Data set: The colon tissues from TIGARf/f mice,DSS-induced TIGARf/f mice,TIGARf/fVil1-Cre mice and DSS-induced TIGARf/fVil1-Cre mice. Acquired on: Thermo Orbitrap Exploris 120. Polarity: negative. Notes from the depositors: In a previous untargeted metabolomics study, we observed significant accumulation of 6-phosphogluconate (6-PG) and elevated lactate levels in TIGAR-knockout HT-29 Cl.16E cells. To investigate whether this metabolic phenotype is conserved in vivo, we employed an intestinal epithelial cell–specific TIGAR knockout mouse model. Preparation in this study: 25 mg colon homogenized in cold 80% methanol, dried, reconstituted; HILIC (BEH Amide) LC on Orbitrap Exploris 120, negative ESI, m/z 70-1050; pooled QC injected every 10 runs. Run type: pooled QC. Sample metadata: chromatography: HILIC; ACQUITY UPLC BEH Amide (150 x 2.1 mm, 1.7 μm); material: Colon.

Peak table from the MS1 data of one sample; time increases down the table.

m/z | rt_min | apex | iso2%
636.3492 | 3.84 | 3.2e5 | -
199.8499 | 3.84 | 2.9e5 | -
176.8260 | 3.84 | 2.7e5 | -
165.8374 | 3.84 | 2.2e5 | -
626.3463 | 3.84 | 7.7e5 | 14
596.3935 | 3.84 | 3.1e5 | -
190.8593 | 3.84 | 2.0e5 | -
606.3780 | 3.85 | 3.7e5 | -
79.2755 | 3.86 | 4.4e5 | -
466.0905 | 3.86 | 2.3e5 | -
538.3333 | 3.86 | 2.0e5 | -
585.3520 | 3.86 | 1.2e6 | 7
664.3806 | 3.86 | 1.0e6 | 8
559.3370 | 3.86 | 3.2e5 | -
552.3305 | 3.86 | 1.9e5 | -
479.2778 | 3.86 | 1.5e5 | -
680.3549 | 3.86 | 1.4e5 | -
604.3616 | 3.86 | 6.2e5 | -
740.3700 | 3.86 | 2.8e5 | -
558.3335 | 3.87 | 1.0e6 | -
563.3468 | 3.87 | 5.8e5 | -
560.3300 | 3.87 | 3.4e5 | -
506.3251 | 3.87 | 2.6e5 | -
640.3362 | 3.87 | 2.0e5 | 45
556.3184 | 3.87 | 1.9e5 | -
667.3552 | 3.87 | 1.7e5 | -
610.3725 | 3.88 | 2.5e5 | -
765.5135 | 3.88 | 1.7e5 | -
583.3371 | 3.88 | 2.2e5 | -
245.8948 | 3.89 | 5.2e5 | -
268.9198 | 3.89 | 3.3e5 | -
163.8403 | 3.89 | 2.5e5 | -
662.3647 | 3.89 | 1.8e5 | -
144.8664 | 3.89 | 1.5e5 | -
216.8804 | 3.89 | 3.0e5 | -
218.8764 | 3.89 | 2.2e5 | -
561.3312 | 3.90 | 5.3e5 | -
99.0086 | 3.90 | 2.1e5 | -
660.3483 | 3.90 | 1.7e5 | -
131.0714 | 3.90 | 6.5e5 | -
504.3092 | 3.90 | 3.3e5 | -
581.3219 | 3.90 | 1.9e5 | -
464.3147 | 3.91 | 7.0e5 | -
392.1194 | 3.91 | 4.2e5 | -
171.9864 | 3.91 | 2.6e5 | -
129.0194 | 3.91 | 1.1e6 | -
582.3421 | 3.91 | 2.6e5 | -
562.3336 | 3.91 | 2.0e5 | -
140.9864 | 3.91 | 1.8e5 | -
314.9882 | 3.91 | 1.7e5 | -
93.0094 | 3.91 | 1.5e5 | -
191.0197 | 3.92 | 6.5e5 | -
467.3011 | 3.92 | 1.6e5 | -
729.4688 | 3.92 | 1.5e5 | 46
211.0361 | 3.92 | 1.5e5 | -
213.9263 | 3.92 | 1.5e5 | -
112.9856 | 3.92 | 1.2e6 | -
712.3355 | 3.92 | 6.0e5 | 9
1049.6786 | 3.92 | 5.8e5 | -
99.0087 | 3.92 | 3.1e5 | -
526.3144 | 3.92 | 1.9e5 | -
555.3051 | 3.92 | 1.6e5 | -
238.9482 | 3.93 | 5.2e5 | -
418.0963 | 3.93 | 4.8e5 | -
566.3832 | 3.93 | 4.5e5 | 25
211.9292 | 3.93 | 4.1e5 | -
498.3546 | 3.93 | 3.4e5 | -
652.3239 | 3.93 | 2.7e5 | -
639.3245 | 3.93 | 2.4e5 | -
203.0872 | 3.93 | 2.4e5 | -
524.2779 | 3.93 | 2.3e5 | -
756.4861 | 3.93 | 1.8e5 | -
176.8433 | 3.93 | 1.7e5 | -
243.0180 | 3.93 | 1.5e5 | -
138.5883 | 3.93 | 1.5e5 | -
612.3054 | 3.93 | 3.1e5 | 33
425.1228 | 3.93 | 2.9e5 | -
718.3524 | 3.93 | 2.4e5 | -
119.0170 | 3.93 | 2.3e5 | -
470.3233 | 3.93 | 2.1e5 | -
696.3584 | 3.93 | 1.6e5 | -
500.2782 | 3.94 | 5.3e5 | -
460.2829 | 3.94 | 2.8e5 | -
754.4718 | 3.94 | 1.9e5 | -
166.0180 | 3.94 | 1.8e5 | -
727.4528 | 3.94 | 1.6e5 | -
513.3112 | 3.95 | 4.3e5 | -
116.9286 | 3.95 | 2.8e5 | -
171.8313 | 3.95 | 9.0e5 | -
540.3670 | 3.96 | 9.0e5 | 7
216.8804 | 3.96 | 7.2e5 | -
218.8766 | 3.96 | 4.3e5 | -
244.8971 | 3.96 | 2.4e5 | -
245.8948 | 3.97 | 1.3e6 | -
209.9491 | 3.97 | 1.2e6 | -
478.2936 | 3.97 | 5.6e5 | -
189.8617 | 3.97 | 2.4e5 | -
209.0456 | 3.98 | 3.5e5 | -
247.8923 | 3.98 | 1.8e5 | -
191.8581 | 3.98 | 1.9e5 | -
211.9467 | 3.98 | 1.7e5 | -
198.9036 | 3.98 | 1.5e5 | -
173.8822 | 3.99 | 1.5e5 | -
452.2779 | 4.00 | 6.3e5 | 4
528.3088 | 4.00 | 4.7e5 | -
171.8852 | 4.00 | 4.7e5 | -
123.9021 | 4.00 | 4.7e5 | -
216.7806 | 4.00 | 2.6e5 | -
212.7858 | 4.00 | 1.5e5 | -
217.8782 | 4.01 | 3.7e5 | -
214.7832 | 4.01 | 2.9e5 | -
526.2925 | 4.01 | 2.0e5 | -
219.8754 | 4.01 | 1.5e5 | -
504.3097 | 4.02 | 1.9e5 | -
885.5494 | 4.03 | 3.2e5 | -
883.5333 | 4.03 | 2.1e5 | -
85.0043 | 4.04 | 1.2e6 | -
502.2947 | 4.04 | 3.3e5 | -
368.1025 | 4.04 | 2.4e5 | -
342.0767 | 4.04 | 2.2e5 | -
562.3130 | 4.04 | 2.1e5 | -
370.0689 | 4.04 | 4.0e5 | -
116.9286 | 4.04 | 2.7e5 | -
741.1463 | 4.04 | 2.1e5 | 15
857.5181 | 4.05 | 2.8e5 | -
119.9470 | 4.06 | 3.1e5 | -
466.2940 | 4.06 | 2.5e5 | -
859.5326 | 4.06 | 1.7e5 | -
466.3298 | 4.07 | 1.5e5 | -
476.2780 | 4.08 | 7.1e5 | -
464.3144 | 4.08 | 3.1e5 | -
598.3727 | 4.08 | 3.1e5 | 8
87.0087 | 4.09 | 3.2e5 | -
123.9021 | 4.09 | 5.0e5 | -
534.2813 | 4.10 | 1.7e5 | -
112.9856 | 4.11 | 8.4e5 | -
586.3361 | 4.11 | 1.6e5 | -
85.0043 | 4.12 | 1.2e6 | -
450.2624 | 4.12 | 4.5e5 | -
119.9470 | 4.12 | 3.2e5 | -
939.6416 | 4.12 | 7.6e5 | 48
963.6858 | 4.12 | 6.1e5 | 17
369.2277 | 4.12 | 5.9e5 | -
966.6594 | 4.12 | 5.3e5 | 19
438.2987 | 4.12 | 4.5e5 | -
210.9500 | 4.12 | 1.5e5 | -
117.0557 | 4.12 | 4.6e5 | -
123.9021 | 4.14 | 5.3e5 | -
570.3414 | 4.15 | 3.4e5 | -
71.0139 | 4.16 | 2.7e5 | -
118.9926 | 4.17 | 2.1e5 | -
85.0043 | 4.18 | 1.3e6 | -
123.9021 | 4.18 | 4.6e5 | -
120.0316 | 4.18 | 3.9e5 | -
119.9470 | 4.19 | 3.9e5 | -
120.0316 | 4.20 | 3.8e5 | -
167.0463 | 4.20 | 8.2e5 | -
467.3011 | 4.20 | 1.7e5 | -
407.2799 | 4.21 | 4.2e5 | -
114.0309 | 4.21 | 1.9e5 | -
85.0043 | 4.22 | 1.2e6 | -
129.0194 | 4.22 | 2.1e5 | -
114.0309 | 4.22 | 2.4e5 | -
97.0044 | 4.22 | 2.1e5 | -
242.0145 | 4.22 | 1.6e5 | -
87.0088 | 4.23 | 8.2e5 | -
120.0316 | 4.23 | 3.6e5 | -
116.9286 | 4.23 | 2.6e5 | -
213.0172 | 4.23 | 2.2e5 | -
99.0087 | 4.23 | 2.1e5 | -
118.9926 | 4.23 | 2.0e5 | -
119.9470 | 4.23 | 5.1e5 | -
123.9021 | 4.24 | 4.7e5 | -
496.3044 | 4.26 | 1.9e5 | -
89.0244 | 4.26 | 2.7e5 | -
186.1136 | 4.26 | 2.0e5 | -
118.9926 | 4.28 | 2.3e5 | -
89.0244 | 4.29 | 6.5e5 | -
245.9868 | 4.29 | 3.3e5 | -
374.9918 | 4.29 | 3.2e5 | -
407.2799 | 4.30 | 4.5e5 | -
85.0043 | 4.34 | 1.3e6 | -
549.1038 | 4.34 | 7.0e5 | 7
274.0483 | 4.34 | 3.6e5 | -
115.0401 | 4.35 | 2.4e5 | -
123.9021 | 4.35 | 4.5e5 | -
122.9758 | 4.36 | 4.7e5 | -
201.8478 | 4.36 | 4.6e5 | -
199.0379 | 4.36 | 2.9e5 | -
112.9225 | 4.36 | 1.8e5 | -
112.9856 | 4.37 | 9.5e5 | -
223.0823 | 4.37 | 6.6e5 | -
163.0612 | 4.37 | 5.5e5 | -
178.0180 | 4.37 | 1.7e5 | -
166.0180 | 4.38 | 1.3e6 | 5
112.9859 | 4.38 | 8.5e5 | -
117.0557 | 4.39 | 2.5e5 | -
99.0087 | 4.39 | 2.1e5 | -
93.0207 | 4.40 | 2.3e5 | -
117.0558 | 4.40 | 3.5e5 | -
